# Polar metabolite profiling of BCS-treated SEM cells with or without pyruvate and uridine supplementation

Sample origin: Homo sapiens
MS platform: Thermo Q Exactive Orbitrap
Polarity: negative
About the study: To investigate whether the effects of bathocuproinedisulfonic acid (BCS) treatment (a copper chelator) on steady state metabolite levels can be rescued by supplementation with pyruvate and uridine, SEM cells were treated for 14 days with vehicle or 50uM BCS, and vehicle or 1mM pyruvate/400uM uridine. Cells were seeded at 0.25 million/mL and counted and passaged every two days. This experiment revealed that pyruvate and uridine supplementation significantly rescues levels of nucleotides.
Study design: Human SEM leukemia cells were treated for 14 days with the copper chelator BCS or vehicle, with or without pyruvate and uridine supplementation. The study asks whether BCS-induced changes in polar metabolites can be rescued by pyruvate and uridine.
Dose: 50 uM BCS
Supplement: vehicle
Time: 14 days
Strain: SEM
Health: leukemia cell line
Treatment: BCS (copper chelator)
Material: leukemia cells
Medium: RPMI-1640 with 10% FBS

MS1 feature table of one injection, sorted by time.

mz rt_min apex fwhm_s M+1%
408.059 7.85 3.6e5 30 -
274.000 7.85 3.3e5 4 2
71.014 7.85 2.9e5 8 -
260.993 7.85 2.9e5 3 11
323.062 7.85 2.8e5 23 15
586.992 7.85 2.8e5 3 33
625.951 7.85 2.2e5 4 -
426.937 7.85 2.2e5 3 -
276.987 7.85 2.1e5 3 -
350.975 7.85 2.0e5 3 -
366.988 7.85 1.8e5 5 33
145.051 7.85 1.6e5 95 -
584.976 7.85 1.6e5 4 -
416.947 7.85 1.5e5 3 -
80.917 7.85 1.4e5 6 -
275.979 7.85 1.3e5 5 -
172.958 7.85 1.3e5 33 -
228.012 7.85 1.2e5 4 -
185.986 7.85 1.1e5 38 -
210.034 7.85 1.0e5 54 -
135.971 7.85 9.4e4 50 -
93.019 7.85 8.5e4 44 -
395.175 7.85 7.4e4 8 -
321.985 7.85 7.3e4 5 -
245.015 7.85 7.1e4 5 -
523.073 7.85 6.6e4 8 -
366.996 7.85 6.4e4 20 -
245.043 7.85 5.6e4 7 -
270.946 7.88 1.2e6 11 7
401.057 7.88 4.2e5 51 16
408.046 7.88 2.1e5 56 -
95.980 7.88 1.6e5 57 -
341.975 7.88 1.5e5 20 -
78.919 7.88 1.3e5 12 -
371.066 7.88 1.1e5 52 -
163.061 7.88 1.0e5 51 -
108.004 7.88 1.0e5 30 -
113.024 7.88 1.0e5 60 -
407.063 7.88 1.0e5 27 -
419.988 7.88 9.3e4 21 -
505.064 7.88 8.4e4 21 -
399.041 7.88 6.9e4 33 -
133.087 7.88 5.5e4 14 -
397.079 7.90 1.2e5 11 -
96.977 7.90 1.1e5 50 -
578.931 7.90 9.3e4 11 26
86.025 7.90 7.6e4 41 -
151.996 7.90 7.0e4 14 -
331.048 7.90 6.8e4 23 -
336.327 7.90 6.4e4 38 -
100.985 7.90 6.3e4 38 -
379.069 7.93 2.4e5 18 -
201.040 7.93 1.4e5 45 -
378.073 7.93 5.6e4 13 -
422.003 7.95 1.4e5 41 22
403.061 7.95 1.3e5 21 -
243.051 7.95 1.0e5 29 -
295.885 7.95 9.6e4 16 -
253.093 7.95 7.3e4 9 -
122.033 7.95 6.1e4 35 -
381.031 7.98 2.7e5 37 20
226.018 7.98 1.6e5 59 -
179.056 7.98 1.3e5 15 -
213.186 7.98 9.3e4 50 -
141.092 7.98 7.1e4 47 -
123.902 7.98 5.8e4 8 -
378.049 8.00 4.3e5 15 -
351.074 8.00 2.5e5 12 10
191.039 8.00 1.9e5 30 -
247.994 8.00 1.5e5 8 -
433.080 8.00 9.2e4 11 -
297.883 8.00 8.1e4 15 -
177.092 8.00 7.9e4 15 -
381.068 8.00 7.2e4 5 -
389.052 8.00 6.9e4 27 -
199.097 8.00 6.4e4 79 -
350.078 8.00 5.9e4 8 -
160.991 8.03 4.7e5 23 -
287.052 8.05 4.4e5 10 11
149.009 8.05 8.6e4 47 -
344.977 8.05 7.8e4 13 -
157.037 8.05 6.6e4 14 -
362.041 8.07 8.3e5 14 -
380.064 8.07 6.6e5 3 -
426.071 8.07 2.3e5 3 -
427.053 8.07 2.3e5 27 -
477.069 8.07 1.3e5 14 -
361.057 8.07 9.2e4 8 -
319.048 8.07 5.8e4 9 -
229.986 8.08 1.1e6 5 -
350.975 8.08 6.9e5 3 -
380.052 8.08 5.0e5 13 -
275.013 8.08 4.5e5 3 9
362.993 8.08 4.4e5 3 17
260.992 8.08 3.7e5 3 -
122.991 8.08 3.2e5 9 -
110.991 8.08 2.3e5 6 -
586.993 8.08 2.0e5 3 33
416.947 8.08 1.9e5 5 -
274.000 8.08 1.9e5 3 -
275.980 8.08 1.8e5 5 -
379.033 8.08 1.7e5 3 -
584.976 8.08 1.3e5 5 -
131.035 8.08 1.2e5 76 -
276.987 8.08 1.2e5 3 -
625.951 8.08 1.1e5 3 -
321.985 8.08 1.1e5 3 -
187.061 8.08 7.8e4 14 -
352.971 8.08 6.3e4 3 -
347.043 8.08 6.0e4 5 -
335.001 8.10 8.0e4 18 -
349.014 8.10 4.1e5 9 23
362.053 8.10 2.9e5 20 -
305.024 8.10 2.3e5 11 12
353.009 8.10 1.6e5 9 18
393.049 8.10 1.2e5 14 -
226.985 8.10 1.2e5 9 -
377.053 8.10 1.1e5 15 -
397.009 8.10 8.1e4 14 -
84.009 8.10 7.5e4 45 -
361.022 8.10 5.5e4 11 -
345.027 8.12 1.4e5 11 18
365.054 8.13 4.4e5 16 -
377.034 8.13 1.6e5 9 -
258.023 8.13 1.1e5 7 -
189.021 8.13 1.1e5 15 -
159.066 8.13 6.4e4 8 -
421.044 8.13 6.3e4 17 -
257.041 8.13 5.6e4 8 -
335.076 8.15 8.7e4 11 -
112.988 8.15 8.0e5 18 -
71.014 8.15 4.6e5 15 -
373.062 8.15 2.9e5 15 14
167.021 8.15 2.6e5 9 -
367.069 8.15 2.1e5 7 -
266.998 8.15 2.0e5 9 -
163.078 8.15 1.5e5 8 -
395.044 8.15 1.5e5 11 -
321.064 8.15 9.6e4 18 -
365.013 8.15 8.2e4 8 -
374.112 8.15 7.3e4 9 -
331.053 8.15 6.9e4 7 -
563.047 8.15 5.4e4 9 -
369.013 8.17 4.0e5 9 12
291.053 8.17 3.0e5 8 -
290.056 8.17 7.0e4 8 -
197.808 8.18 3.9e5 17 -
195.051 8.18 3.5e5 12 -
446.990 8.18 2.1e5 9 15
353.036 8.18 2.0e5 14 18
315.033 8.18 2.0e5 9 -
173.082 8.18 1.5e5 12 -
201.052 8.18 1.1e5 8 -
175.013 8.18 7.9e4 21 -
381.988 8.18 7.1e4 10 -
247.063 8.18 7.0e4 5 -
366.056 8.18 6.4e4 13 -
366.073 8.18 6.3e4 7 -
231.031 8.18 6.2e4 5 -
226.905 8.18 6.0e4 9 -
149.045 8.18 6.0e4 6 -
336.062 8.20 1.2e6 9 -
349.039 8.21 7.0e5 9 18
211.001 8.21 6.8e5 9 -
135.023 8.21 2.7e5 7 -
308.981 8.21 2.3e5 3 -
199.805 8.21 2.0e5 15 -
222.981 8.21 1.1e5 6 -
329.062 8.21 1.0e5 10 -
394.009 8.21 9.6e4 8 -
561.988 8.21 9.5e4 7 -
200.020 8.21 9.3e4 21 -
293.069 8.21 8.7e4 9 -
535.052 8.21 7.1e4 8 -
323.026 8.21 6.5e4 3 -
325.058 8.21 6.3e4 9 -
247.026 8.21 5.9e4 6 -
269.014 8.21 5.6e4 4 -
380.986 8.22 3.7e5 10 -
329.073 8.22 3.0e5 5 -
351.055 8.22 5.9e4 9 -
213.981 8.23 6.2e5 68 -
339.074 8.23 5.8e5 7 13
71.014 8.23 4.8e5 4 -
309.053 8.23 3.8e5 7 18
195.811 8.23 3.4e5 20 -
241.012 8.23 2.6e5 21 -
357.056 8.23 1.8e5 11 -
376.050 8.23 1.3e5 21 -
507.010 8.23 6.3e4 6 -
263.058 8.25 5.4e5 9 11
299.062 8.25 3.9e5 6 -
101.005 8.25 2.1e5 6 -
105.008 8.25 1.7e5 9 -
383.064 8.25 1.6e5 15 -
342.980 8.25 1.6e5 10 -
364.058 8.25 1.1e5 15 -
431.057 8.25 1.0e5 4 -
85.010 8.25 9.5e4 7 -
418.995 8.25 8.8e4 7 -
326.073 8.25 8.6e4 7 -
369.067 8.25 7.2e4 12 -
308.067 8.27 1.3e6 7 -
641.018 8.27 1.0e5 7 -
112.988 8.28 1.2e6 13 -
353.053 8.28 1.1e6 7 15
177.040 8.28 6.6e5 10 -
341.018 8.28 5.1e5 9 -
313.023 8.28 3.8e5 3 -
357.067 8.28 3.7e5 8 -
124.988 8.28 3.4e5 15 -
334.058 8.28 2.8e5 9 -
229.958 8.28 1.8e5 10 -
349.058 8.28 1.8e5 4 -
353.089 8.28 1.7e5 7 -
317.014 8.28 1.6e5 4 -
262.062 8.28 1.5e5 7 -
133.014 8.28 1.3e5 42 -
338.078 8.28 1.3e5 9 -
589.031 8.28 1.3e5 6 -
638.998 8.28 1.3e5 6 -
325.095 8.28 1.3e5 6 -
491.093 8.28 1.2e5 6 -
347.025 8.28 1.1e5 7 -
277.056 8.28 1.1e5 21 -
509.017 8.28 1.0e5 4 -
291.023 8.28 9.2e4 4 -
354.068 8.28 9.1e4 11 -
513.075 8.28 8.9e4 6 -
449.074 8.28 7.8e4 6 -
385.026 8.28 6.7e4 3 -
563.042 8.30 1.2e5 7 -
664.986 8.30 6.4e4 10 -
660.980 8.30 6.3e4 7 -
228.009 8.30 6.6e5 24 -
244.023 8.30 5.2e5 10 -
239.003 8.30 3.3e5 6 -
352.056 8.30 3.1e5 9 -
185.969 8.30 2.6e5 10 -
350.054 8.30 2.5e5 9 -
152.996 8.30 1.6e5 19 -
176.028 8.30 1.5e5 9 -
303.002 8.30 1.3e5 6 -
389.067 8.30 1.1e5 6 -
403.555 8.30 1.1e5 6 -
247.004 8.30 1.1e5 10 -
243.009 8.30 1.0e5 12 -
435.054 8.30 9.9e4 7 -
304.999 8.30 8.9e4 4 -
551.982 8.30 8.6e4 6 -
291.008 8.30 8.3e4 7 -
611.014 8.30 7.1e4 6 -
458.068 8.30 6.8e4 4 -
338.973 8.30 6.6e4 13 -
319.048 8.30 6.5e4 13 -
476.026 8.30 6.2e4 7 -
249.042 8.30 5.8e4 4 -
437.070 8.32 9.8e4 9 -
643.006 8.32 8.7e4 10 -
315.057 8.32 5.7e4 6 -
281.051 8.33 6.2e5 7 4
567.049 8.33 3.0e5 7 -
217.048 8.33 1.9e5 12 -
145.002 8.33 1.8e5 10 -
322.046 8.33 1.2e5 4 -
318.064 8.33 1.2e5 6 -
226.906 8.33 1.1e5 6 -
319.994 8.33 1.1e5 10 -
227.087 8.33 1.0e5 10 -
305.032 8.33 9.1e4 6 -
202.072 8.33 7.4e4 6 -
297.153 8.33 6.2e4 6 -
417.060 8.33 6.1e4 7 -
323.043 8.35 3.5e5 6 5
382.063 8.35 1.3e5 21 -
333.062 8.35 1.0e5 9 -
288.041 8.35 9.3e4 7 -
227.019 8.35 6.9e4 9 -
316.036 8.35 6.5e4 9 -
309.046 8.35 1.1e6 12 13
289.037 8.35 6.6e5 6 10
144.002 8.35 5.2e5 16 -
209.989 8.35 4.7e5 16 -
245.007 8.35 2.4e5 9 -
246.057 8.35 2.3e5 16 -
118.051 8.35 2.1e5 16 -
112.012 8.35 2.0e5 12 -
808.121 8.35 2.0e5 10 -
513.024 8.35 1.6e5 9 -
343.052 8.35 1.4e5 10 -
130.889 8.35 1.4e5 7 -
311.062 8.35 1.1e5 4 -
294.994 8.35 9.5e4 28 -
514.028 8.35 8.7e4 4 -
238.007 8.35 8.3e4 3 -
412.040 8.35 8.0e4 6 -
347.043 8.35 7.6e4 4 -
226.909 8.35 7.3e4 6 -
356.998 8.35 6.2e4 12 -
249.991 8.35 6.2e4 4 -
294.010 8.35 5.9e4 9 -
221.030 8.35 5.7e4 3 -
246.020 8.37 1.9e5 10 -
105.019 8.38 1.2e6 21 -
249.025 8.38 9.9e5 15 15
196.986 8.38 9.8e5 7 -
88.040 8.38 7.4e5 13 -
92.928 8.38 4.4e5 10 -
371.047 8.38 3.7e5 7 -
198.983 8.38 3.4e5 7 -
158.993 8.38 3.2e5 14 -
179.056 8.38 3.0e5 9 -
94.925 8.38 3.0e5 10 -
222.992 8.38 2.4e5 3 -
128.892 8.38 1.7e5 6 -
248.054 8.38 1.2e5 14 -
275.040 8.38 1.1e5 12 -
223.996 8.38 1.1e5 5 -
333.027 8.38 8.8e4 6 -
487.993 8.38 7.5e4 7 -
381.085 8.38 7.4e4 10 -
88.004 8.40 8.5e5 26 -
160.025 8.40 4.8e5 12 -
319.031 8.40 3.9e5 10 19
178.975 8.40 2.3e5 7 -
214.012 8.40 2.0e5 7 -
227.015 8.40 1.9e5 17 -
86.001 8.40 1.5e5 9 -
116.983 8.40 1.4e5 45 -
131.023 8.40 1.4e5 4 -
299.021 8.40 1.0e5 5 -
179.020 8.40 8.3e4 9 -
403.061 8.40 7.9e4 12 -
308.981 8.40 6.8e4 9 -
112.999 8.40 6.2e4 24 -
230.986 8.40 5.8e4 11 -
145.061 8.43 8.2e5 8 -
345.027 8.43 7.0e5 7 17
130.023 8.43 5.3e5 45 -
390.048 8.43 4.8e5 12 -
384.050 8.43 2.9e5 6 20
344.030 8.43 2.3e5 6 -
351.038 8.43 2.0e5 15 -
378.036 8.43 1.9e5 8 -
361.022 8.43 1.7e5 9 -
305.015 8.43 1.5e5 10 -
374.054 8.43 1.4e5 6 -
175.044 8.43 1.1e5 17 -
100.040 8.43 1.0e5 11 -
375.998 8.43 9.3e4 9 -
244.985 8.43 9.3e4 3 -
404.045 8.43 8.8e4 4 -
394.043 8.43 6.4e4 12 -
296.015 8.43 6.2e4 6 -
332.031 8.43 6.0e4 4 -
366.068 8.43 6.0e4 6 -
441.015 8.43 5.5e4 8 -
390.036 8.45 6.7e5 9 -
379.033 8.45 6.6e5 9 -
389.052 8.45 1.2e5 11 -
358.016 8.45 9.0e4 5 -
343.029 8.45 7.5e4 22 -
405.048 8.45 7.0e4 17 -
365.008 8.45 6.6e4 6 -
409.043 8.48 8.9e5 19 12
406.043 8.48 2.2e5 20 -
408.046 8.48 2.1e5 21 -
199.805 8.48 1.5e5 6 -
397.043 8.48 1.4e5 11 -
247.994 8.48 1.3e5 12 -
380.036 8.48 9.4e4 5 -
405.028 8.48 9.3e4 24 -
358.039 8.48 7.5e4 6 -
257.981 8.50 3.8e5 3 -
427.053 8.50 1.8e5 16 22
215.033 8.50 1.6e5 20 -
197.976 8.50 1.1e5 12 -
578.949 8.50 1.1e5 14 -
350.975 8.50 5.5e4 8 -
320.062 8.50 5.5e4 6 -
664.119 8.53 4.9e5 8 25
154.014 8.53 3.4e5 29 -
134.046 8.53 1.2e5 14 -
136.004 8.53 7.6e4 20 -
113.061 8.53 5.8e4 6 -
304.067 8.56 1.9e5 14 14
144.030 8.56 9.6e4 29 -
86.025 8.56 7.7e4 20 -
148.994 8.56 7.7e4 29 -
424.054 8.56 7.1e4 17 -
348.057 8.56 6.8e4 21 -
141.980 8.58 1.4e5 12 -
114.019 8.58 1.3e5 35 -
290.088 8.58 8.9e4 9 -
372.971 8.58 8.6e4 14 -
419.988 8.58 7.8e4 13 -
84.009 8.58 7.5e4 20 -
219.014 8.58 6.3e4 8 -
123.902 8.58 6.2e4 27 -
562.954 8.60 1.4e5 11 -
